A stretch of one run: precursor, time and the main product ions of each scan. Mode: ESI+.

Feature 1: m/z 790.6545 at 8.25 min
125.0004 2
184.0744 100
185.0771 18
491.3724 32
493.3882 26
601.5176 23
605.5494 8
649.6034 3
773.6254 3
788.1398 3

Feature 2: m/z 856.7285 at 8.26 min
59.0639 3
264.2700 4
265.2727 2
339.2921 2
395.3524 3
423.3842 2
618.6213 7
645.6359 1
646.6394 2
657.6326 5
658.6383 13
659.5923 7
660.6593 2
674.6443 2
675.6458 5
676.6505 14
677.6031 2
694.6617 3
780.6664 21
798.6791 5
838.6997 57
856.7270 100

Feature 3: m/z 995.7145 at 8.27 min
184.0736 13
801.6819 100
995.7128 23

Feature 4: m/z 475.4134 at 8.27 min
57.0720 1
71.0878 2
107.0510 57
121.0704 9
149.0602 100
163.1121 12
167.0673 29
205.1276 4
419.3541 81
419.3737 37
475.4158 22

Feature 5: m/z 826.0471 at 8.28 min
184.0723 1
250.2568 1
262.2533 10
263.2538 7
264.2670 5
265.2722 2
276.2716 2
280.2649 1
615.6225 3
626.6244 2
627.6261 9
629.6352 2
644.6326 5
645.6331 35
663.6436 2
685.6041 2
807.6870 100
808.7067 1

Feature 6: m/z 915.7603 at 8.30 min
184.0738 1
252.2644 1
264.2681 6
618.6142 4
630.6183 26
632.6348 2
648.6282 33
666.6357 3
810.6784 100
816.6419 9
828.6874 26
915.7554 54

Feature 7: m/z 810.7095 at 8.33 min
247.2420 2
252.2683 8
264.2688 39
282.2788 5
366.3721 2
384.3833 6
421.3665 2
444.3320 2
612.6055 2
618.6168 18
628.5968 1
630.6156 100
632.6326 22
648.6273 42
669.6156 3
792.6676 13
808.0747 5

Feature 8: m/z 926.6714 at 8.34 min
184.0736 9
448.3488 10
508.3656 20
568.3906 1
628.4020 1
732.5481 6
732.5829 2
741.6661 1
795.6783 2
813.6992 2
821.6975 2
839.7198 1
842.6562 2
866.6321 18
868.6719 100

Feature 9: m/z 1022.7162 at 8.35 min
116.9689 2
184.0736 1
195.0360 33
264.2661 1
630.6177 3
632.6243 1
648.6278 6
666.6398 1
794.6542 1
794.7004 1
810.6794 18
812.7130 1
828.6359 1
828.6965 14
1022.7124 100

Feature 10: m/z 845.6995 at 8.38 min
184.0731 4
185.0766 1
186.0783 1
252.2680 1
264.2682 8
384.3855 1
618.6157 4
630.6167 27
632.6321 3
648.6263 35
660.5994 2
666.6385 4
810.6788 100
828.6904 55

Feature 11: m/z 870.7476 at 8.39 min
59.0631 7
184.0728 2
264.2681 6
282.2797 1
602.6193 1
614.6216 6
616.6401 1
632.6312 25
650.6425 4
794.6838 54
812.6943 16
867.9561 2
870.7433 100

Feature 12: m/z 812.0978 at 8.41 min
252.2694 3
264.2687 22
282.2794 5
368.3880 2
602.6227 4
614.6229 23
616.6377 4
632.6317 58
650.6431 9
792.1370 1
794.6827 100

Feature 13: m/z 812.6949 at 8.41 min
252.2684 6
264.2678 21
282.2791 8
368.3883 6
444.3319 3
602.6201 12
614.6176 39
616.6350 13
632.6274 78
634.2791 3
650.6390 16
792.1370 4
794.6789 100
795.8697 6
795.9015 3
796.2885 5
796.5295 9
796.7484 8
796.9603 7
797.1709 2
810.0916 2
812.6896 16

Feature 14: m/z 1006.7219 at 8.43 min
116.9672 2
195.0359 33
264.2681 3
614.6194 4
616.6340 1
632.6309 18
650.6409 3
794.6837 50
812.6920 20
1006.7220 100

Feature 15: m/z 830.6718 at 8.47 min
184.0736 23
264.2684 2
265.2714 1
266.2838 2
284.2946 3
384.3825 2
531.4025 1
615.6242 2
632.6314 6
633.6343 8
650.6403 48
651.6461 1
668.6506 82
688.6318 1
689.6317 8
795.6864 23
812.6862 5
813.6962 16
828.0069 2
830.6626 100

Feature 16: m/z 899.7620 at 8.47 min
184.0724 5
264.2691 11
614.6215 8
616.6407 2
632.6310 38
650.6385 15
668.6417 1
668.6660 1
714.6453 3
720.6674 1
779.6437 1
780.6223 2
794.6833 100
812.6879 61
830.6768 1
838.6848 1
839.6433 1
839.6889 8
841.7091 20
899.7621 59

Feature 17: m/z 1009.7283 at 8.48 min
184.0730 13
797.6833 1
815.6948 100
1009.7229 21

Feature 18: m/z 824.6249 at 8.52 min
164.0072 5
184.0726 3
252.2684 4
264.2671 42
278.2845 5
282.2774 3
398.3966 5
632.6301 11
634.6474 3
635.6478 8
644.6307 100
646.6469 17
661.6100 7
662.6429 31
683.5916 17
781.5665 15
806.6862 3
815.6975 3
822.0545 3

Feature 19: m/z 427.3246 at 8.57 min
69.0677 3
86.0994 2
104.1108 1
107.0845 1
118.9218 2
162.9471 25
180.9621 2
222.0195 5
240.0298 7
264.2702 12
295.2029 2
324.3184 2
339.3445 2
376.3907 2
406.3315 5
412.3221 2
418.3197 30
418.3542 2
427.3282 100

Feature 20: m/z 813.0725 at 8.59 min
184.0737 8
252.2694 3
264.2692 34
265.2757 2
282.2794 4
368.3919 2
602.6239 2
614.6200 15
615.6208 2
616.6417 3
632.6313 46
633.6337 5
650.6427 5
794.6815 100
795.6864 14

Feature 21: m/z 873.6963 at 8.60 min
184.0740 17
185.0766 3
186.0787 2
292.2990 1
653.6579 1
658.6451 2
676.6594 4
688.6260 6
694.6705 3
797.6796 1
815.6962 45
838.7051 8
856.7164 6
870.6906 1
870.8828 1
873.7010 100

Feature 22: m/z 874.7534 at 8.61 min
184.0736 5
352.2837 1
659.6514 1
677.6596 2
689.6410 100
695.6707 1
815.6993 1
816.6221 1
816.6973 21
839.7085 4
857.7202 4

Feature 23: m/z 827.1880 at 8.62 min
184.0735 1
252.2680 3
264.2682 37
265.2712 3
278.2839 5
282.2784 4
382.4044 2
616.6373 3
628.6372 17
629.6392 5
630.6492 3
631.6512 1
646.6465 54
647.6493 16
664.6553 6
665.6642 2
808.6984 100
809.7003 40
815.7025 1
816.7009 1

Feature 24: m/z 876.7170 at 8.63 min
184.0730 15
185.0750 1
264.2691 2
547.4720 1
577.5061 1
587.4617 2
603.4561 2
605.4791 2
660.6713 1
679.6797 2
689.6363 11
690.6447 14
691.6467 94
696.6860 1
697.6853 3
735.6239 2
817.6418 1
817.7058 4
818.6977 100
825.7174 1
841.7176 7
859.7333 5

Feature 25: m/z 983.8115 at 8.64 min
184.0738 2
195.0335 1
280.2652 8
282.2784 53
305.2816 1
308.2946 25
310.3111 1
530.5222 1
561.5206 16
587.5363 29
589.5564 5
617.2926 1
700.5271 10
702.5345 2
726.5317 5
788.6044 4
789.6236 22
815.7056 3
845.6820 1
870.7017 3
966.7831 100
983.8095 13

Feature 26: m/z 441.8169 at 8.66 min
86.0997 2
111.1180 1
125.0064 2
162.9472 2
163.0128 5
166.0631 2
181.0284 1
293.1741 9
311.1838 2
321.2105 100
339.2245 8
379.2825 22
397.2925 2
405.2963 2
407.3133 2
441.8191 30

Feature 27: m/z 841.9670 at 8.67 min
184.0733 100
654.6152 3
655.6088 2
658.6376 3
660.6627 2
661.6638 16
678.6748 3
679.6763 22
683.5938 2
778.6013 4
779.6055 5
780.6205 4
782.6319 7
807.5714 4
808.5892 2
815.6941 13
816.6969 14
817.7100 16
823.7044 5
837.6753 22
838.6782 29
839.6912 23

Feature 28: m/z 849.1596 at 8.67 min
184.0739 20
185.0755 8
186.0766 6
547.4655 4
547.4840 2
548.4762 2
632.6336 2
661.6195 5
662.6168 4
663.6116 7
663.6415 2
678.9958 4
790.6193 3
790.7076 2
794.5729 4
813.6989 4
819.6370 2
831.7014 3
845.6743 5
846.0092 5
846.6771 18
849.1618 100

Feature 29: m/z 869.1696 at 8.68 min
146.9836 5
184.0718 51
661.6021 8
663.6193 6
683.5966 20
684.5956 11
685.5836 4
685.6111 5
709.5798 3
709.6151 6
710.6240 8
807.5812 19
808.5737 9
809.5840 20
833.5936 7
833.6198 6
834.5831 5
844.6732 70
845.6717 55
866.6549 100
867.6594 70
869.1814 39

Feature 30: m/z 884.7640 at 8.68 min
195.0366 7
339.2888 46
423.3816 52
451.4111 7
573.4788 7
587.4627 6
613.4787 6
628.6453 8
646.6375 17
686.6638 14
687.6213 100
704.6844 14
705.6343 43
797.5503 6
808.7006 36
824.5847 12
825.5483 9
826.6694 7
826.7070 11
849.6923 12
866.7405 53
867.6972 6

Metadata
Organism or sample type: Mus musculus
Run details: strain: BTBR; material: sciatic nerve; treatment: control diet; time: 36 weeks of age; method: QTOF positive mode; genotype: wild type
Study: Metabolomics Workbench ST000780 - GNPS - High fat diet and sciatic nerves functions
